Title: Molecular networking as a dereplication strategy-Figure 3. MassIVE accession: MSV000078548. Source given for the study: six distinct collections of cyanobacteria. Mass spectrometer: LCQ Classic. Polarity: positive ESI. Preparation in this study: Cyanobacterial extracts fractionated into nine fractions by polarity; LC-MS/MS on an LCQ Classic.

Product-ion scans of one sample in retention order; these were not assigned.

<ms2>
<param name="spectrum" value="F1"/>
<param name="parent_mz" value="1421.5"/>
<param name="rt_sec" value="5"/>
<mz_array>541.9 746.0 865.8 878.1 928.5 935.7 977.9 1078.0 1079.1 1090.0 1090.9 1171.7 1177.9 1189.7 1190.6 1289.9 1291.1 1376.7</mz_array>
<intensity_array>13 46 10 55 4 11 99 71 15 62 49 40 90 100 31 100 40 39</intensity_array>
</ms2>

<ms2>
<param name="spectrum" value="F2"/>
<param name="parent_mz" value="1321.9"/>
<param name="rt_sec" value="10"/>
<mz_array>529.9 667.9 766.9 866.8 878.1 878.9 887.7 965.4 966.6 978.8 979.9 985.7 989.9 1070.7 1077.8 1079.0 1089.8 1090.7 1169.4 1189.8 1190.9 1321.9</mz_array>
<intensity_array>11 5 8 7 9 7 11 6 11 10 4 24 48 8 26 10 100 14 10 61 15 2</intensity_array>
</ms2>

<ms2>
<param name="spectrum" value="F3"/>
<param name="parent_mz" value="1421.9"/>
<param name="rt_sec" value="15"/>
<mz_array>440.9 569.6 753.3 766.1 865.7 866.6 886.8 943.9 966.8 978.0 978.9 1065.6 1066.6 1077.7 1089.9 1090.8 1157.5 1178.4 1190.0 1190.8 1289.8 1290.9</mz_array>
<intensity_array>13 18 4 6 7 4 3 9 29 40 9 21 8 64 74 13 6 19 100 5 72 17</intensity_array>
</ms2>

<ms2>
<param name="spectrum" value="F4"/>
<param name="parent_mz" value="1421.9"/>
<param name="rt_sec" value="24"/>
<mz_array>531.8 533.8 745.9 866.1 877.7 966.6 978.6 1065.7 1077.8 1078.6 1090.0 1090.9 1169.7 1179.1 1189.7 1190.7 1289.9 1290.8 1307.9</mz_array>
<intensity_array>3 4 5 33 5 17 15 11 20 6 99 15 10 9 72 24 100 26 3</intensity_array>
</ms2>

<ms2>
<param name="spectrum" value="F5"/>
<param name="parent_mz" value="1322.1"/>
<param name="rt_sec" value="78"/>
<mz_array>766.0 866.0 866.8 878.9 977.8 989.9 991.1 1057.7 1078.0 1090.0 1189.9 1191.2 1321.9</mz_array>
<intensity_array>23 35 17 12 51 88 8 5 60 99 100 52 7</intensity_array>
</ms2>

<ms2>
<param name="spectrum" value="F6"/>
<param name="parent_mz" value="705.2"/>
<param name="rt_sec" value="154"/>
<mz_array>513.0 554.9 555.8 571.8 586.8 588.5 595.2 596.0 599.0 600.3 603.9 612.8 614.0 615.1 625.0 626.3 627.0 628.2 629.1 630.2 631.0 644.9 646.0 647.1 659.3 660.1 661.9 673.1 674.2 675.1 676.0 687.1 688.1 690.1 691.1 705.1</mz_array>
<intensity_array>1 6 2 2 2 1 2 2 1 2 1 1 14 5 1 2 3 5 2 1 1 3 10 2 1 1 2 31 71 31 3 57 21 6 3 100</intensity_array>
</ms2>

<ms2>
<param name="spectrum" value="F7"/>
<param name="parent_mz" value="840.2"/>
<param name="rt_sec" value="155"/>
<mz_array>243.0 330.9 358.8 396.9 404.3 443.8 452.0 481.9 482.5 495.1 511.5 539.9 549.0 554.1 559.7 571.0 579.8 629.2 633.3 638.0 641.0 654.2 664.1 724.0 725.2 738.4 767.6 776.3 780.0 794.8 796.4 807.1 811.7 822.1 824.2 840.0</mz_array>
<intensity_array>9 9 5 25 4 36 3 33 7 5 4 4 7 4 5 100 5 3 6 5 10 7 8 9 16 6 4 4 5 16 6 5 6 68 5 4</intensity_array>
</ms2>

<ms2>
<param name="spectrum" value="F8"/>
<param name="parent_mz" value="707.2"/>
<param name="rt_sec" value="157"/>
<mz_array>557.0 614.1 615.3 616.1 617.1 629.1 630.1 647.1 674.0 675.1 676.2 677.1 688.1 689.1 707.1</mz_array>
<intensity_array>3 2 6 5 3 4 3 3 4 33 62 19 21 59 100</intensity_array>
</ms2>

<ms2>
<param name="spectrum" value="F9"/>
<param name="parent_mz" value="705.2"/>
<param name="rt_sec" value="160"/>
<mz_array>555.2 565.2 568.0 572.0 573.1 587.1 593.5 595.2 596.3 606.9 608.2 611.7 614.0 615.1 616.0 624.9 626.2 627.1 628.1 629.2 631.3 645.0 646.1 647.1 660.0 672.5 673.2 674.1 675.1 676.0 686.3 687.1 688.1 690.0 691.1 705.1</mz_array>
<intensity_array>1 1 2 3 1 1 1 8 3 1 2 1 17 7 1 4 1 2 10 3 1 3 6 3 1 1 38 92 37 4 2 65 25 1 2 100</intensity_array>
</ms2>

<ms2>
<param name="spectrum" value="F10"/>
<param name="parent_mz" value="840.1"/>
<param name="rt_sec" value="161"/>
<mz_array>331.2 358.8 397.1 443.9 464.2 482.1 495.0 569.9 571.0 579.8 598.2 610.0 612.8 621.8 627.5 629.3 641.1 667.7 678.9 681.0 685.5 707.0 724.6 725.3 741.3 755.3 766.0 778.4 780.2 794.7 797.0 816.3 821.3 822.1 823.3 840.1</mz_array>
<intensity_array>3 7 19 33 2 43 5 4 100 3 6 2 2 1 6 2 2 2 2 2 1 4 9 26 3 1 3 4 7 4 2 3 6 60 2 1</intensity_array>
</ms2>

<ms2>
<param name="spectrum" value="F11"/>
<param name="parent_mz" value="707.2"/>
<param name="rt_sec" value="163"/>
<mz_array>514.2 555.6 556.9 558.0 567.6 572.3 589.0 590.2 596.8 598.1 601.7 603.1 612.7 615.0 616.0 617.1 628.9 630.2 631.2 639.6 644.9 648.1 654.8 660.2 663.6 671.0 675.1 676.1 677.0 678.2 686.3 688.1 689.2 690.1 698.3 707.1</mz_array>
<intensity_array>2 4 4 3 3 4 3 5 6 7 6 2 9 9 12 4 2 10 5 6 2 9 2 3 3 3 34 28 13 2 3 10 41 7 3 100</intensity_array>
</ms2>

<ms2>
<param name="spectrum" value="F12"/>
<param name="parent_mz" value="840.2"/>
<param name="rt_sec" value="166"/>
<mz_array>269.9 358.9 372.9 389.8 397.0 397.7 443.9 482.1 495.1 498.8 512.8 561.1 570.9 579.5 596.3 598.1 606.0 610.1 628.0 644.0 655.1 686.1 707.0 723.3 725.1 737.0 741.8 752.0 780.0 795.5 809.4 811.3 812.0 821.4 822.1 840.1</mz_array>
<intensity_array>9 5 2 6 18 1 32 49 2 2 2 2 83 3 2 5 3 14 4 3 2 2 10 5 9 4 3 8 3 2 2 3 3 3 100 3</intensity_array>
</ms2>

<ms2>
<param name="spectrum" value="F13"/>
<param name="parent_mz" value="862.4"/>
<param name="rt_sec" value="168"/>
<mz_array>394.0 466.0 504.2 537.3 571.0 571.9 593.1 594.1 611.1 708.1 709.2 729.3 747.1 748.3 803.1 844.1 862.3</mz_array>
<intensity_array>1 1 1 1 1 1 34 14 1 39 19 1 3 3 1 1 100</intensity_array>
</ms2>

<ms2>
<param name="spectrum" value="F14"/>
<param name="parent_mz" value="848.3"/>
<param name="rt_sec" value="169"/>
<mz_array>577.1 578.9 580.0 597.1 598.3 694.2 695.2 708.1 727.0 733.0 751.4 829.9 831.1 848.3</mz_array>
<intensity_array>1 2 3 3 2 100 32 1 1 2 2 1 1 71</intensity_array>
</ms2>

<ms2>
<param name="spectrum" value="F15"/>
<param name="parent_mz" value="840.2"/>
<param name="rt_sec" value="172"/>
<mz_array>269.8 327.7 358.8 381.1 396.2 397.0 444.0 481.1 482.1 485.1 494.9 510.1 513.0 526.7 540.7 571.0 598.0 610.1 619.1 626.7 628.1 665.8 706.9 712.3 713.9 725.0 737.0 753.7 755.2 758.0 764.8 781.3 794.0 821.2 822.1 840.3</mz_array>
<intensity_array>1 2 9 3 1 26 35 1 40 5 3 1 2 2 1 100 7 8 2 3 6 1 7 2 4 5 2 2 3 3 2 3 1 4 89 3</intensity_array>
</ms2>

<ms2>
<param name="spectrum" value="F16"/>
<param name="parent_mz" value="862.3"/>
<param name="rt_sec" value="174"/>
<mz_array>423.3 429.1 443.9 445.2 461.6 484.0 485.1 504.4 537.0 538.0 577.0 592.4 593.1 594.1 611.4 620.3 646.6 690.6 700.3 705.2 708.2 709.2 729.2 746.6 747.3 748.2 777.9 844.1 862.3</mz_array>
<intensity_array>1 1 1 1 1 2 1 1 1 1 1 1 41 22 2 1 1 1 1 1 44 18 1 3 6 2 1 1 100</intensity_array>
</ms2>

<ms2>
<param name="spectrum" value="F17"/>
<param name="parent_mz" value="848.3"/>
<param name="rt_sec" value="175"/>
<mz_array>415.1 467.1 507.3 513.5 550.8 564.5 578.9 580.1 597.0 649.7 693.6 694.2 695.2 707.9 733.1 734.1 760.8 795.7 805.6 830.3 831.2 848.3</mz_array>
<intensity_array>1 3 1 2 3 1 5 1 5 1 2 100 46 1 1 3 3 1 2 3 1 72</intensity_array>
</ms2>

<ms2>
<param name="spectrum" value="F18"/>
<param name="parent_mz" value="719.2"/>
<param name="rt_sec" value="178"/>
<mz_array>537.3 552.6 564.3 572.0 588.1 595.2 596.3 601.4 608.7 610.0 612.2 613.3 614.2 615.1 616.2 624.8 625.4 631.3 634.1 642.1 646.2 647.1 649.2 659.0 660.2 673.2 674.1 675.1 676.1 687.1 688.1 689.2 691.3 701.2 702.2 719.1</mz_array>
<intensity_array>1 1 2 1 3 3 2 2 1 2 1 3 12 7 2 1 1 2 1 3 8 2 1 2 4 33 65 29 8 3 7 3 1 78 25 100</intensity_array>
</ms2>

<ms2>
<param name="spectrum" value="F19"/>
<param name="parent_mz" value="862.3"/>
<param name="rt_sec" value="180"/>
<mz_array>349.7 413.0 484.0 485.2 504.3 537.2 538.0 546.1 555.1 571.5 578.9 593.2 594.2 611.1 647.0 682.0 707.5 708.2 709.2 736.5 747.1 748.3 770.8 773.4 786.9 815.9 829.6 842.8 844.1 862.3</mz_array>
<intensity_array>1 1 4 1 2 1 1 1 1 1 1 31 14 2 1 1 1 40 14 1 5 4 1 1 1 1 1 1 3 100</intensity_array>
</ms2>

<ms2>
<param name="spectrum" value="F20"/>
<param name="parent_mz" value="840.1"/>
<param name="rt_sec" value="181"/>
<mz_array>328.0 331.2 358.8 397.1 434.0 443.8 482.0 495.1 512.9 570.9 579.9 597.8 628.0 629.2 637.3 643.0 665.5 674.6 707.5 724.3 725.3 762.1 766.0 782.2 783.2 794.8 796.2 805.0 821.2 822.0 822.8 823.9 840.1</mz_array>
<intensity_array>1 2 11 31 2 24 9 1 2 100 3 3 2 3 4 4 2 4 5 4 14 1 4 1 3 1 2 2 6 54 4 2 2</intensity_array>
</ms2>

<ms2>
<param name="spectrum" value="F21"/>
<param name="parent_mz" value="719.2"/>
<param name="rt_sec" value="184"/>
<mz_array>542.2 570.9 586.8 588.2 589.0 594.8 595.4 596.2 613.1 614.1 615.2 616.3 625.1 626.2 631.3 633.2 641.3 642.2 646.1 647.0 649.5 656.3 659.2 660.0 660.9 672.6 673.2 674.1 675.1 676.1 688.3 689.2 701.1 702.2 704.1 719.1</mz_array>
<intensity_array>2 3 1 2 2 3 5 1 6 19 5 2 5 2 1 2 3 3 6 3 1 2 3 2 1 3 36 74 35 6 3 2 83 34 1 100</intensity_array>
</ms2>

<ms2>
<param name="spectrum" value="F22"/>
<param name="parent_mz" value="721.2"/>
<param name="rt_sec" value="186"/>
<mz_array>446.1 548.3 596.3 597.1 615.9 617.1 626.6 634.0 644.0 647.9 649.2 661.9 673.5 674.5 675.2 676.1 677.1 678.1 702.2 703.1 704.1 721.1</mz_array>
<intensity_array>3 4 8 6 12 4 5 10 5 9 6 7 6 12 31 61 34 6 13 67 30 100</intensity_array>
</ms2>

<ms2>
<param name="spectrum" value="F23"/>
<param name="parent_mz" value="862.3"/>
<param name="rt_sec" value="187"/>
<mz_array>444.2 452.0 466.1 504.4 522.6 537.0 538.3 571.1 578.8 593.1 594.1 667.0 680.3 687.8 706.3 708.1 709.2 729.8 742.8 745.6 746.3 747.1 748.2 797.3 843.1 844.5 862.3</mz_array>
<intensity_array>1 1 1 1 1 1 2 1 1 34 13 1 1 1 1 32 21 2 1 1 2 5 4 1 2 2 100</intensity_array>
</ms2>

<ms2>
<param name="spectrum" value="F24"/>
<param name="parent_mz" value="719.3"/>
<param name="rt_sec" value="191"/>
<mz_array>514.8 525.4 541.9 555.8 595.5 596.4 598.2 601.0 601.9 613.3 614.7 615.4 625.2 626.0 627.9 633.0 641.0 642.1 643.2 645.1 646.0 647.1 648.4 650.2 660.1 672.5 673.2 674.1 675.1 676.0 687.2 688.2 689.3 701.1 702.2 719.1</mz_array>
<intensity_array>3 2 4 2 3 3 3 2 4 8 4 6 2 3 2 3 3 4 5 3 10 9 4 3 4 5 30 100 73 7 4 5 5 80 47 90</intensity_array>
</ms2>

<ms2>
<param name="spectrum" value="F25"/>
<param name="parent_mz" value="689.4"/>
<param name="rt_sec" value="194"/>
<mz_array>385.1 512.4 535.9 552.5 570.2 598.7 599.8 621.1 629.1 629.9 643.1 644.7 657.0 658.1 659.2 660.2 670.4 671.1 672.1 674.9 676.6 679.5 680.4 687.6 689.1</mz_array>
<intensity_array>8 11 9 3 15 20 7 3 8 9 19 4 23 30 59 7 19 58 29 11 2 5 10 3 100</intensity_array>
</ms2>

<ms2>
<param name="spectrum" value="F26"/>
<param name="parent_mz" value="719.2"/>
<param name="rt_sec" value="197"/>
<mz_array>412.0 523.8 537.5 541.8 554.0 561.7 571.0 572.1 580.3 582.9 588.0 594.8 598.0 600.9 614.0 615.0 631.7 641.8 643.5 645.9 650.4 659.2 660.0 661.0 672.9 673.5 674.2 675.1 676.1 688.2 691.3 699.9 701.1 702.2 704.8 719.1</mz_array>
<intensity_array>2 3 5 3 2 3 2 3 2 3 5 3 3 5 14 9 4 2 4 12 3 5 7 2 21 13 60 65 3 5 7 3 43 51 3 100</intensity_array>
</ms2>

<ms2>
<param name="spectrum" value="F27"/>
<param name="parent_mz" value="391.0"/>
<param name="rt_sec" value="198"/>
<mz_array>120.7 148.9 165.9 166.7 189.7 233.8 259.2 260.5 276.0 278.6 299.4 341.4 344.9 390.6</mz_array>
<intensity_array>5 100 10 44 2 8 2 25 4 60 7 2 6 4</intensity_array>
</ms2>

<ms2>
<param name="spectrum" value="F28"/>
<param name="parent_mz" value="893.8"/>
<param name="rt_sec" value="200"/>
<mz_array>427.9 609.3 624.8 632.8 646.5 649.9 651.2 653.9 665.3 721.1 722.4 725.8 728.4 743.0 766.9 777.2 788.9 802.9 807.1 814.2 834.0 835.2 844.2 846.0 846.9 848.8 850.1 857.7 875.1 875.9</mz_array>
<intensity_array>41 59 22 46 9 31 59 14 34 18 9 10 6 19 5 26 33 12 85 26 35 47 64 44 96 16 84 42 100 11</intensity_array>
</ms2>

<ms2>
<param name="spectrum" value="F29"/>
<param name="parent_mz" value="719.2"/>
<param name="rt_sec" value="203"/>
<mz_array>523.1 524.9 543.5 555.0 556.7 573.0 595.0 595.9 608.3 609.2 613.8 615.2 617.9 623.0 624.9 633.2 633.8 640.8 643.1 645.9 646.9 657.4 659.3 659.9 662.8 672.0 673.1 674.1 675.1 686.9 690.1 691.6 701.1 702.1 710.0 719.2</mz_array>
<intensity_array>15 11 4 15 11 9 9 5 6 5 21 14 10 4 5 10 9 14 11 11 21 5 5 8 4 9 59 87 58 13 6 5 100 64 4 85</intensity_array>
</ms2>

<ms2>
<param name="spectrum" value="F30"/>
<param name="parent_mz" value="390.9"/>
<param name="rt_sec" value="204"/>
<mz_array>108.8 149.0 165.2 166.7 188.7 189.6 208.8 260.3 278.6 317.7 327.3 344.9 355.1 391.1</mz_array>
<intensity_array>3 100 5 16 6 12 6 8 28 5 4 5 3 3</intensity_array>
</ms2>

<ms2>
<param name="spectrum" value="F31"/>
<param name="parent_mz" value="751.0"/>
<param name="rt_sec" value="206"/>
<mz_array>463.4 479.6 495.0 522.3 594.9 597.3 626.9 630.7 633.2 639.5 645.8 647.1 658.9 663.4 664.1 670.1 676.5 680.7 686.8 691.1 700.9 705.0 705.9 707.2 718.1 718.8 723.1 732.7 733.4 734.2 751.2</mz_array>
<intensity_array>12 20 21 7 4 7 20 25 18 8 10 71 4 54 100 35 11 14 5 82 4 63 21 33 92 36 35 6 35 24 92</intensity_array>
</ms2>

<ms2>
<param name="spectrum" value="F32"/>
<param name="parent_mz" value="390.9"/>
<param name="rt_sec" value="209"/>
<mz_array>111.8 149.0 150.0 166.7 213.2 253.7 260.3 278.8 318.1 345.2 372.1 373.2 382.2 384.6</mz_array>
<intensity_array>9 86 3 73 2 2 23 100 6 6 5 20 8 9</intensity_array>
</ms2>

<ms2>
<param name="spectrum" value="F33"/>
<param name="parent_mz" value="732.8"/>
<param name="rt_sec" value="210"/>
<mz_array>365.7 417.0 432.3 472.9 507.1 540.1 552.4 556.0 569.0 570.0 570.8 587.8 595.9 598.5 607.9 609.4 614.1 615.1 626.0 630.0 655.0 659.9 662.8 665.6 669.1 670.8 671.6 679.2 687.1 688.0 689.0 697.1 702.1 714.3 715.2 733.1</mz_array>
<intensity_array>7 2 11 6 3 3 2 5 15 9 5 9 4 7 7 26 26 10 17 5 8 8 4 3 2 10 12 10 45 49 10 4 20 9 100 61</intensity_array>
</ms2>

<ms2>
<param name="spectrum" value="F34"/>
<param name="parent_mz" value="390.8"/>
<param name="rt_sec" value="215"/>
<mz_array>148.9 149.6 166.7 189.4 260.7 278.7 362.1 373.1</mz_array>
<intensity_array>100 3 95 15 11 70 10 10</intensity_array>
</ms2>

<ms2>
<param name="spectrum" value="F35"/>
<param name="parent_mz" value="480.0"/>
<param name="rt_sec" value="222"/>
<mz_array>199.8 329.9 420.1 433.4 451.1 480.1</mz_array>
<intensity_array>16 2 100 5 6 6</intensity_array>
</ms2>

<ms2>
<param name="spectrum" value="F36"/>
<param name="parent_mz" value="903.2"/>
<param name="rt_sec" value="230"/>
<mz_array>449.4 582.2 632.4 642.7 644.0 653.3 657.6 660.9 672.2 673.5 680.5 708.2 728.0 730.6 753.1 765.4 798.4 799.4 803.0 814.8 816.2 830.3 842.2 842.9 843.8 846.4 871.1</mz_array>
<intensity_array>25 24 50 8 45 71 43 5 30 49 24 18 13 12 8 30 25 100 10 72 40 8 13 23 34 39 16</intensity_array>
</ms2>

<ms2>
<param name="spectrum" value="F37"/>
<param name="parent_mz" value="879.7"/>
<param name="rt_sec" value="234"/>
<mz_array>437.9 441.8 483.8 535.3 609.2 610.5 626.7 636.2 705.0 711.9 730.1 742.8 743.6 765.0 770.2 776.5 781.9 782.8 812.1 820.9 822.3 826.8 833.2 835.1 836.0 860.3 862.0</mz_array>
<intensity_array>12 7 12 6 14 14 10 17 4 19 9 6 6 4 22 13 17 18 11 8 18 14 17 34 15 14 100</intensity_array>
</ms2>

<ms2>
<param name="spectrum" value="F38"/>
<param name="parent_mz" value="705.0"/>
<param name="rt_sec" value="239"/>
<mz_array>207.8 391.2 524.4 528.6 549.1 556.7 569.6 578.8 591.4 605.2 612.1 625.5 628.0 628.8 637.2 644.9 656.9 659.1 663.1 666.8 672.1 674.9 675.7 677.0 683.2 687.1 688.2 705.3</mz_array>
<intensity_array>10 8 7 17 11 9 7 15 4 20 1 4 35 11 8 52 8 33 5 4 39 100 8 48 13 71 28 39</intensity_array>
</ms2>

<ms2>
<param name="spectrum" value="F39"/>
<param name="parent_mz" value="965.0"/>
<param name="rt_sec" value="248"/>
<mz_array>658.0 675.1 683.0 711.2 732.0 753.3 779.8 827.9 860.1 870.0 875.8 877.2 878.2 882.5 895.6 901.9 905.0 910.2 910.8 918.7 919.8 921.4 928.8 946.7 953.8</mz_array>
<intensity_array>18 100 9 23 21 14 35 5 14 43 38 25 17 17 38 34 95 94 24 26 27 8 11 14 9</intensity_array>
</ms2>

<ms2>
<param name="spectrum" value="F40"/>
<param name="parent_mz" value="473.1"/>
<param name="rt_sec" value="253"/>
<mz_array>216.7 218.5 225.0 237.0 272.8 303.2 310.8 317.0 327.2 328.7 345.0 346.4 352.8 363.1 365.1 391.3 400.6 419.0 427.6 436.9 454.7 458.9</mz_array>
<intensity_array>28 10 12 23 5 11 81 33 11 12 24 29 8 42 20 15 14 15 2 100 16 7</intensity_array>
</ms2>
